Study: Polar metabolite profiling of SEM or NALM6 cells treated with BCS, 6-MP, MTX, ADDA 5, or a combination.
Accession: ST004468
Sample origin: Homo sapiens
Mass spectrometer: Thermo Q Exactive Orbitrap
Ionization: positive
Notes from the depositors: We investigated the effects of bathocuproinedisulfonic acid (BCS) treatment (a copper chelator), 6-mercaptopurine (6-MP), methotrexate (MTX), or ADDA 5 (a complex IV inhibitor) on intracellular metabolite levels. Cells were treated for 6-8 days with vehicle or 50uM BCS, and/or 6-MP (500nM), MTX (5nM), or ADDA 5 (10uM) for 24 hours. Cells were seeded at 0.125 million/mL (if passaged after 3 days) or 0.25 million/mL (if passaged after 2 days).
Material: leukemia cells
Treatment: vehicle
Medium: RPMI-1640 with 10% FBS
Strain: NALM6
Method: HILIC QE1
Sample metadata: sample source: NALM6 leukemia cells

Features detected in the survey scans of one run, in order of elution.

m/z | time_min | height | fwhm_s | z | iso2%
355.068 | 7.92 | 1.7e5 | 26 | - | -
344.058 | 7.92 | 1.3e5 | 13 | - | -
124.101 | 7.92 | 1.2e5 | 21 | - | -
164.143 | 7.92 | 7.9e4 | 16 | - | -
506.256 | 7.95 | 3.2e5 | 16 | - | -
386.162 | 7.95 | 2.3e5 | 19 | - | -
445.108 | 7.95 | 1.8e5 | 11 | - | -
428.384 | 7.95 | 1.8e5 | 14 | - | -
272.076 | 7.95 | 1.8e5 | 8 | - | -
503.230 | 7.95 | 1.7e5 | 11 | - | -
378.169 | 7.95 | 1.6e5 | 18 | - | -
548.227 | 7.95 | 1.6e5 | 18 | - | -
274.091 | 7.95 | 1.3e5 | 10 | - | -
416.083 | 7.95 | 1.3e5 | 6 | - | -
246.060 | 7.95 | 1.1e5 | 18 | - | -
180.086 | 7.95 | 9.6e4 | 13 | - | -
170.081 | 7.95 | 9.4e4 | 11 | - | -
166.071 | 7.97 | 9.0e5 | 43 | - | -
336.091 | 7.97 | 7.9e5 | 18 | - | -
157.060 | 7.97 | 7.9e5 | 14 | - | -
322.076 | 7.97 | 7.6e5 | 14 | - | -
173.055 | 7.97 | 7.4e5 | 13 | - | -
111.091 | 7.97 | 7.1e5 | 18 | - | -
518.256 | 7.97 | 6.8e5 | 18 | 1 | -
139.123 | 7.97 | 6.1e5 | 29 | - | -
760.584 | 7.97 | 5.6e5 | 14 | - | -
706.009 | 7.97 | 5.5e5 | 14 | 1 | -
419.081 | 7.97 | 5.0e5 | 14 | - | -
113.034 | 7.97 | 4.8e5 | 21 | - | -
304.066 | 7.97 | 4.7e5 | 13 | - | -
290.086 | 7.97 | 4.4e5 | 16 | - | -
390.059 | 7.97 | 4.4e5 | 11 | - | -
228.110 | 7.97 | 4.2e5 | 10 | - | -
438.220 | 7.97 | 4.0e5 | 14 | - | -
433.108 | 7.97 | 3.9e5 | 16 | - | -
380.167 | 7.97 | 3.7e5 | 16 | - | -
391.098 | 7.97 | 3.4e5 | 10 | - | -
281.139 | 7.97 | 3.4e5 | 27 | - | -
391.134 | 7.97 | 3.1e5 | 14 | - | -
788.614 | 7.97 | 3.0e5 | 13 | - | -
207.097 | 7.97 | 2.7e5 | 19 | - | -
223.092 | 7.97 | 2.7e5 | 14 | - | -
403.097 | 7.97 | 2.6e5 | 22 | - | -
370.167 | 7.97 | 2.5e5 | 18 | - | -
396.199 | 7.97 | 2.3e5 | 45 | - | -
258.091 | 7.97 | 2.3e5 | 8 | - | -
249.119 | 7.97 | 2.3e5 | 13 | - | -
379.087 | 7.97 | 2.2e5 | 8 | - | -
461.357 | 7.97 | 2.1e5 | 19 | - | -
396.113 | 7.97 | 2.0e5 | 34 | - | -
267.118 | 7.97 | 1.9e5 | 16 | - | -
178.122 | 7.97 | 1.8e5 | 27 | - | -
184.181 | 7.97 | 1.7e5 | 8 | - | -
331.113 | 7.97 | 1.6e5 | 14 | - | -
389.020 | 7.97 | 1.6e5 | 10 | - | -
411.049 | 7.97 | 1.6e5 | 18 | - | -
412.389 | 7.97 | 1.6e5 | 11 | - | -
239.149 | 7.97 | 1.5e5 | 18 | - | -
200.055 | 7.97 | 1.4e5 | 11 | - | -
233.113 | 7.97 | 1.3e5 | 34 | - | -
301.066 | 7.97 | 1.3e5 | 8 | - | -
308.097 | 7.97 | 1.3e5 | 16 | - | -
270.148 | 7.97 | 1.3e5 | 14 | - | -
128.070 | 7.97 | 1.1e5 | 13 | - | -
240.050 | 7.97 | 1.1e5 | 11 | - | -
451.119 | 7.97 | 1.0e5 | 22 | - | -
198.149 | 7.97 | 9.1e4 | 14 | - | -
270.102 | 8.00 | 3.4e5 | 13 | - | -
582.988 | 8.00 | 2.8e5 | 24 | - | -
353.118 | 8.00 | 1.6e5 | 30 | - | -
412.098 | 8.00 | 1.5e5 | 21 | - | -
179.081 | 8.00 | 1.5e5 | 29 | - | -
144.138 | 8.00 | 1.3e5 | 16 | - | -
292.065 | 8.00 | 1.2e5 | 21 | - | -
221.076 | 8.00 | 1.1e5 | 13 | - | -
337.135 | 8.03 | 2.4e5 | 11 | - | -
135.080 | 8.03 | 1.5e5 | 43 | - | -
147.069 | 8.05 | 8.5e5 | 21 | - | -
686.097 | 8.05 | 4.0e5 | 10 | - | -
73.790 | 8.05 | 3.5e5 | 11 | - | -
73.789 | 8.05 | 2.5e5 | 14 | - | -
158.096 | 8.05 | 2.1e5 | 157 | - | -
542.068 | 8.05 | 2.0e5 | 11 | - | -
352.320 | 8.05 | 1.8e5 | 18 | - | -
172.133 | 8.05 | 1.5e5 | 11 | - | -
204.050 | 8.05 | 1.2e5 | 10 | - | -
213.159 | 8.05 | 1.1e5 | 26 | - | -
154.061 | 8.05 | 1.1e5 | 22 | - | -
124.123 | 8.08 | 4.5e5 | 19 | - | -
437.092 | 8.08 | 2.3e5 | 29 | - | -
195.135 | 8.08 | 1.0e5 | 11 | - | -
135.101 | 8.08 | 8.8e4 | 13 | - | -
169.058 | 8.11 | 9.2e5 | 13 | - | -
151.047 | 8.11 | 1.7e5 | 13 | - | -
136.112 | 8.11 | 1.3e5 | 35 | - | -
454.118 | 8.11 | 1.2e5 | 18 | - | -
90.091 | 8.11 | 8.9e4 | 11 | - | -
124.050 | 8.13 | 4.0e5 | 18 | - | -
124.069 | 8.13 | 2.1e5 | 11 | - | -
169.986 | 8.13 | 2.1e5 | 11 | - | -
